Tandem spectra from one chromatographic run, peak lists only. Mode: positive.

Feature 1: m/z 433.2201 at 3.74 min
```
159.0793; 970
166.0859; 732
167.0662; 999
173.0865; 633
307.1678; 891
309.1520; 703
361.1797; 871
390.1698; 712
415.2426; 752
423.6714; 633
```

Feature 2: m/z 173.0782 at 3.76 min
```
99.0835; 137
110.1086; 150
114.0891; 279
115.1049; 150
131.9321; 140
132.0032; 137
150.0438; 183
155.0976; 150
171.0682; 155
173.0793; 999
```

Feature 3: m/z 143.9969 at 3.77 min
```
80.9182; 70
83.0841; 844
84.9562; 577
93.0357; 802
99.0399; 422
104.0074; 999
121.9654; 872
122.0230; 676
125.0610; 478
```

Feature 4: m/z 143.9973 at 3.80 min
```
84.9584; 999
102.0462; 390
103.0743; 421
107.0858; 133
121.9685; 359
122.0182; 382
125.9841; 585
127.0410; 593
131.9670; 445
138.9892; 382
```

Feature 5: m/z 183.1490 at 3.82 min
```
97.9712; 602
141.9593; 999
142.9715; 315
156.1392; 438
159.9676; 812
160.0012; 321
161.9992; 310
163.0739; 339
166.1297; 380
183.1470; 579
```

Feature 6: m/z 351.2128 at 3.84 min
```
78.9540; 172
210.0643; 158
247.1092; 164
252.8870; 158
259.0866; 158
289.0573; 155
309.0730; 153
318.8085; 175
334.7068; 219
351.2159; 999
```

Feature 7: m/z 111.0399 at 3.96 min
```
79.0193; 403
87.0038; 954
88.0229; 999
91.0291; 537
99.0101; 731
100.0515; 790
108.8728; 179
```

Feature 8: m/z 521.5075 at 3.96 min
```
202.0873; 622
239.1298; 612
243.1526; 724
323.0503; 622
340.6801; 601
395.9841; 601
451.4915; 622
462.5507; 662
477.2814; 632
498.5099; 999
```

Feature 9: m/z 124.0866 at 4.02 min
```
91.0234; 253
95.0562; 164
100.0296; 295
112.0364; 300
113.0360; 305
124.0853; 999
```

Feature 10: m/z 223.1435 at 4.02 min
```
119.9580; 636
131.9799; 545
141.9581; 999
143.9931; 518
163.1139; 518
193.0901; 599
200.1027; 563
201.1021; 481
210.0872; 472
219.1480; 599
```

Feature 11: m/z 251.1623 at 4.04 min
```
145.0161; 200
149.0105; 200
155.1099; 215
190.0675; 197
200.0913; 226
201.0233; 230
232.1048; 211
232.1351; 284
233.0782; 208
251.1604; 999
```

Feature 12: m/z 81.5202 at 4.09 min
```
75.0103; 446
76.7491; 49
79.0160; 999
```

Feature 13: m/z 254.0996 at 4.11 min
```
99.9820; 619
172.0957; 899
194.1115; 959
204.0879; 609
217.1074; 619
219.1217; 629
221.0950; 609
230.0166; 609
244.0466; 659
254.1001; 999
```

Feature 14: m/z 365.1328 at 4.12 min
```
132.0440; 424
167.1024; 357
199.1476; 402
203.0468; 346
223.0921; 385
236.1235; 396
301.6720; 396
308.1239; 514
355.7536; 357
365.1374; 999
```

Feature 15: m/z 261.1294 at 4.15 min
```
97.9880; 151
132.9868; 166
165.0754; 181
184.0769; 172
187.1132; 148
195.0526; 197
195.9533; 188
219.9640; 197
221.0652; 160
261.1312; 999
```

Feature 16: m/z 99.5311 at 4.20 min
```
79.0194; 672
96.0104; 516
97.0271; 999
```

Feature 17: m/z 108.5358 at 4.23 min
```
87.0037; 999
96.0122; 782
106.0327; 622
```

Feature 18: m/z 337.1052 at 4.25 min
```
107.0878; 120
139.9988; 128
196.0925; 128
226.1072; 135
246.2159; 125
247.0684; 173
324.1698; 137
335.2121; 142
335.2597; 130
337.1032; 999
```

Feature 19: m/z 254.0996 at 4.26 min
```
81.9876; 541
135.0444; 541
140.0694; 425
172.0989; 982
174.1004; 425
175.1145; 541
185.0195; 483
189.1065; 450
216.0948; 416
254.1002; 999
```

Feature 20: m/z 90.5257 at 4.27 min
```
79.0148; 463
80.0158; 457
88.0232; 999
```

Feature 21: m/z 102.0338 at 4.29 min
```
79.0193; 130
81.9931; 116
82.0057; 158
84.9593; 193
88.0229; 999
91.0272; 121
97.0327; 195
97.0516; 216
99.0280; 137
100.0317; 125
```

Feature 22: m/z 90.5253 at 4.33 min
```
78.0010; 473
79.0164; 999
79.7136; 266
80.1473; 127
88.0217; 893
88.5217; 380
88.7444; 87
```

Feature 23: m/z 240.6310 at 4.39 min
```
142.1546; 481
149.0563; 518
167.0686; 581
172.0939; 454
201.0314; 500
203.0010; 518
213.9749; 554
217.1010; 454
224.9902; 454
229.1233; 999
```

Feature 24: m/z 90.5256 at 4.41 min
```
79.0166; 472
79.0281; 527
82.0037; 472
88.0244; 999
```

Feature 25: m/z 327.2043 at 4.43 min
```
95.0854; 148
106.0637; 170
214.1197; 999
227.1041; 165
255.1274; 145
263.0832; 187
272.2032; 182
285.2863; 157
313.2104; 153
315.0957; 145
```

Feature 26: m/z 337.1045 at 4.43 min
```
169.0562; 476
169.0847; 516
267.0159; 390
276.0888; 384
279.1186; 476
294.1082; 622
308.1396; 443
316.1872; 450
335.2638; 390
337.1068; 999
```

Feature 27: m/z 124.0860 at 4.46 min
```
82.0274; 97
89.0521; 117
91.0273; 152
94.0202; 162
103.0226; 180
107.0571; 172
112.0259; 27
113.0361; 137
116.0042; 172
124.0881; 999
```

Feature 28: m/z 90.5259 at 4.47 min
```
79.0172; 596
80.0249; 84
88.0233; 999
```

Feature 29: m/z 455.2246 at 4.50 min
```
163.0847; 239
266.2301; 260
292.2299; 252
383.1334; 260
414.9919; 306
435.2908; 336
452.2737; 256
453.2340; 239
453.2694; 273
455.2224; 999
```

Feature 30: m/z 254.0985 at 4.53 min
```
87.0417; 205
172.0443; 240
172.0945; 999
210.0869; 257
214.1217; 609
215.0523; 202
215.1233; 376
227.1034; 205
232.1407; 240
254.0990; 558
```

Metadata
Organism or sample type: Homo sapiens
MS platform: maXis
Preparation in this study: Skin swabs extracted; C18 reversed-phase LC-MS/MS, positive mode, maXis qTOF.
Material: skin swab
Method: C18 reversed-phase, positive mode, maXis
Title: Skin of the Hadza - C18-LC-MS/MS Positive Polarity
